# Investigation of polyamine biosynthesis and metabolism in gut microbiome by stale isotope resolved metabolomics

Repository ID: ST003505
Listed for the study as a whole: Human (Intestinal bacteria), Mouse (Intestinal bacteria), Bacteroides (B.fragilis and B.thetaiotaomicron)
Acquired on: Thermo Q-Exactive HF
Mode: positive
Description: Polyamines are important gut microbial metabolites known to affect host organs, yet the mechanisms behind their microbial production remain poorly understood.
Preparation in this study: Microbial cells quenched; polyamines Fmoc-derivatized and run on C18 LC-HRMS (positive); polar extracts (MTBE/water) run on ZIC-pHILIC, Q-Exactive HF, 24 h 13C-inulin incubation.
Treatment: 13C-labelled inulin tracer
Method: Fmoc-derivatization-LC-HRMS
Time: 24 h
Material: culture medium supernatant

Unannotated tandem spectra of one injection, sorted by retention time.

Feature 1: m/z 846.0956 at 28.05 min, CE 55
strong (>30%): 650.7135 428.4068 322.9944 157.9359 129.1040 122.0479

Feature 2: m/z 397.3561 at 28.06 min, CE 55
strong (>30%): 178.1900 158.9514 62.9744 62.9413 60.9576

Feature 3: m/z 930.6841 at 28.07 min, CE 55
strong (>30%): 652.8339 467.8116 263.3050 211.7871

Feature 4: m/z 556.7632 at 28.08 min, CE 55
strong (>30%): 254.1657 133.1819 91.1179 90.8867 89.2195 72.3535 70.6472 55.8504 53.8058

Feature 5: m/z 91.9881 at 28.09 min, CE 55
strong (>30%): 89.4320 72.7848 64.1735

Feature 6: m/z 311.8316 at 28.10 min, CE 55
strong (>30%): 161.5045 158.4556 149.6788 142.6326 111.5736 98.2150 92.5013 89.7830 66.4577 63.7569 57.8980

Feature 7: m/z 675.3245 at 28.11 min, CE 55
strong (>30%): 529.7202 467.8296 346.5886 155.6424 116.6978 92.7760 81.6665 76.5159 56.3343 56.2446 50.3414

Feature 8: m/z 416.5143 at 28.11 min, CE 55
strong (>30%): 244.2891 214.8605 78.8322 75.6349 69.1953

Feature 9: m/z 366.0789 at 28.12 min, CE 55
strong (>30%): 346.9552 206.9552 108.4545 98.3129 78.4313 57.7747

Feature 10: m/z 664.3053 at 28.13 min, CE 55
strong (>30%): 559.3566 341.9303 248.3023 219.2357 125.9919 107.0827

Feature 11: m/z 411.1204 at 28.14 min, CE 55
strong (>30%): 387.0184 365.7979 271.9568 105.8751 59.0175

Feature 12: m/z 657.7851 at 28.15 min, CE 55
strong (>30%): 309.1357 142.3625 135.2167 109.4007 81.9899 74.3267 67.0687 57.4279

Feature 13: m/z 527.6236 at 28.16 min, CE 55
strong (>30%): 245.1298 192.0590 139.6115 100.0528 90.5510 77.4505 70.8530 56.3868

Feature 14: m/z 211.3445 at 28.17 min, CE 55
strong (>30%): 71.7891 65.3845

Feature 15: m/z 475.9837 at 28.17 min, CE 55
strong (>30%): 402.7812 378.0847 245.7266 235.2292 175.8139

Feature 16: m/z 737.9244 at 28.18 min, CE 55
strong (>30%): 678.1979 306.8744 203.2576 109.6192 95.3837 72.2928 70.3668 62.1001 61.6679 60.1951 59.2597

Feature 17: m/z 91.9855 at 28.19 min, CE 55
strong (>30%): 88.6364 86.9520 83.7005 50.4965

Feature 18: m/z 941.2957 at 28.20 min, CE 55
strong (>30%): 697.7170 424.6732 360.9646 307.3807 168.9117 69.0986 68.0861

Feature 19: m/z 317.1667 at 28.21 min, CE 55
strong (>30%): 191.7034 177.3218 126.3156 119.9274 112.8601 97.5504 65.4468 63.5442 61.6359

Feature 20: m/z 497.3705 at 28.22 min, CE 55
strong (>30%): 134.7221 68.3951 61.1536 58.3223 57.7866

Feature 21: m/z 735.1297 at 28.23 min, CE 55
strong (>30%): 685.2206 552.4878 348.8574 310.8809 236.7510

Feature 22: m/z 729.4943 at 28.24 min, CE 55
strong (>30%): 651.0818 468.1797 462.6732 241.7301

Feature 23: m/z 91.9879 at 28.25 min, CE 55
strong (>30%): 60.7069 55.2341 51.5599

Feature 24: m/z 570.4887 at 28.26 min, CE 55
strong (>30%): 444.9341 135.8582 132.4009 93.7532 92.8144 88.6299 70.8240 66.2251 63.9415 62.3752 61.1717 60.4551 52.2025

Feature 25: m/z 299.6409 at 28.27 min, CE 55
strong (>30%): 288.7893 287.9947 268.2237 222.8486 218.2758 207.8820 196.8881 187.0246 174.9706 168.9472 154.0771 150.1789 127.0842 115.9416 109.0877 105.9902 87.0752 85.0596 84.1015 76.9348 71.0361 71.0219

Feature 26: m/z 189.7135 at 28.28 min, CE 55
strong (>30%): 98.2039 92.7040 62.4264

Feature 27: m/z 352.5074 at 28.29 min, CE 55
strong (>30%): 163.1824 155.2965 92.4229 73.4170

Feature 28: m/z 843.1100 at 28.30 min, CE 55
strong (>30%): 518.1465 378.9586 342.8785 339.7089 156.0981

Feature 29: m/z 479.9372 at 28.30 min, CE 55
strong (>30%): 371.8736 170.3227 135.0727 103.1676 89.1567 83.4468 73.6980 63.1533 56.0629

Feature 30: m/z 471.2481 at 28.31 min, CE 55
strong (>30%): 375.4712 312.9776 127.0147 98.4622 63.5438 62.1518

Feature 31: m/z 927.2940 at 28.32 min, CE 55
strong (>30%): 899.0292 558.6598 200.7905 92.9508 70.0453

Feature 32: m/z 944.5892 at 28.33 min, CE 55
strong (>30%): 405.7179 278.7133 134.1572 86.0399

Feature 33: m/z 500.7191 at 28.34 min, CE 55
strong (>30%): 244.8774 74.1355 63.6830 58.1577 50.5656

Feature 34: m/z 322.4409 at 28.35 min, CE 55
strong (>30%): 211.8265 127.1403 72.0422

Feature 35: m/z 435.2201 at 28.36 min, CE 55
strong (>30%): 310.3852 249.7866 184.9631 159.1063

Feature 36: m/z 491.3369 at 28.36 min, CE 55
strong (>30%): 380.9590 348.7835 222.7704 143.7589 143.7013 116.3438 94.6521 75.3182 70.2536

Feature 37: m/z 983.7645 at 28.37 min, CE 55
strong (>30%): 969.8613 790.2413 716.9361 686.8437 107.9948 70.8813

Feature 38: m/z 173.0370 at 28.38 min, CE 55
strong (>30%): 148.5712 111.0309 107.5138 55.7154

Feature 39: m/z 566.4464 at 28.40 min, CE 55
strong (>30%): 514.6179 493.8412 161.1389 122.8548 67.9706 65.9748

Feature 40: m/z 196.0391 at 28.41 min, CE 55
strong (>30%): 170.8344 167.3717 129.1101 91.1570 59.6130 57.3285 56.3664 51.4886

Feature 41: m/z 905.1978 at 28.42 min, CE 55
strong (>30%): 543.8232 528.9404 441.9756 425.2292 405.2224

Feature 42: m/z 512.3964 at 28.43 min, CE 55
strong (>30%): 156.2036 74.4637 62.3947 58.0084 54.4537 50.3267

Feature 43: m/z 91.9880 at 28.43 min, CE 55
strong (>30%): 60.0438 52.1457

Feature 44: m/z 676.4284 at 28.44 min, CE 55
strong (>30%): 657.9963 586.3881 379.8780 366.0492 343.4090 239.7588 226.7827 194.0465 174.8969

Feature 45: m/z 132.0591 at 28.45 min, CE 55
strong (>30%): 126.7315 89.7978 87.8570 77.4389 74.0823 69.5542 66.5705

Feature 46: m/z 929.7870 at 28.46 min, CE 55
strong (>30%): 865.6042 708.5452 491.7042 164.8662 137.9504 126.1487 112.0335 101.8799

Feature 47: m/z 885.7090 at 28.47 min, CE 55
strong (>30%): 720.3710 674.9351 268.2511 180.9941 145.9661 107.8447 82.0688

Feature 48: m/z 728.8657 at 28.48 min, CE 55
strong (>30%): 716.2962 621.8599 564.6957 53.9414

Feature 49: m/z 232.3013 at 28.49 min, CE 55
strong (>30%): 198.4663 148.8466 130.1108 110.5370 98.4985 79.9996 77.7549 73.8610 57.2684 50.6578

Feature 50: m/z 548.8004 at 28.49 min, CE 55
strong (>30%): 293.7135 202.7177 130.4047 103.7061 101.0646 80.6414 74.6629 59.5341 51.2837

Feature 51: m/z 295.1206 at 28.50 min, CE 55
strong (>30%): 222.1254 194.3719 173.3082 153.9142 99.4474 70.7366 63.8185 56.5962 51.9849 50.3709

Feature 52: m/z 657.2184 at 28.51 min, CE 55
strong (>30%): 612.1506 604.4336 502.0076 322.7725 107.1482 57.0178

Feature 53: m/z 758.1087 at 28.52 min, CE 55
strong (>30%): 683.3201 503.8684 264.8272 197.9013 127.8825 74.9253

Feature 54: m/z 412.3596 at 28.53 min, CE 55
strong (>30%): 322.7016 190.1337 144.2569 117.7201 112.9816 89.7272 64.3106

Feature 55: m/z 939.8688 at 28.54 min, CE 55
strong (>30%): 363.4273 232.3215 227.4788 171.4461 148.4085 131.4421 127.7125 82.4217 73.7928

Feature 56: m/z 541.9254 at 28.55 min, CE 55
strong (>30%): 524.3338 227.0145 88.4214 75.8785 58.8200 56.5494

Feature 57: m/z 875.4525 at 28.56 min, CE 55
strong (>30%): 544.6292 412.8877 190.0717 155.1552

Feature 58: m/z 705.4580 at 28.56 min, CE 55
strong (>30%): 191.2609 150.4550 122.7274 78.1894 56.3169 50.4683

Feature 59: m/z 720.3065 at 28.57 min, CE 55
strong (>30%): 713.1138 657.9382 657.8325 527.5601 363.8268 92.9865

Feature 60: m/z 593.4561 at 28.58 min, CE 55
strong (>30%): 163.2737 87.3032 87.2005 80.4398 68.9610 68.8775 68.5860 65.3576 57.2917 51.5201

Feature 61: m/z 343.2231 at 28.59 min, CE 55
strong (>30%): 197.9655 183.2222 118.0975 99.2697 59.3189 56.4694 54.0973 50.5640

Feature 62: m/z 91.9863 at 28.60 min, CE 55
strong (>30%): 73.1289 72.4732 68.3358 55.7089 52.4269

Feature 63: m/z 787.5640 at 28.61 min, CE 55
strong (>30%): 541.0665 183.6508 107.2772 71.3123 70.9144 65.4804 61.9455
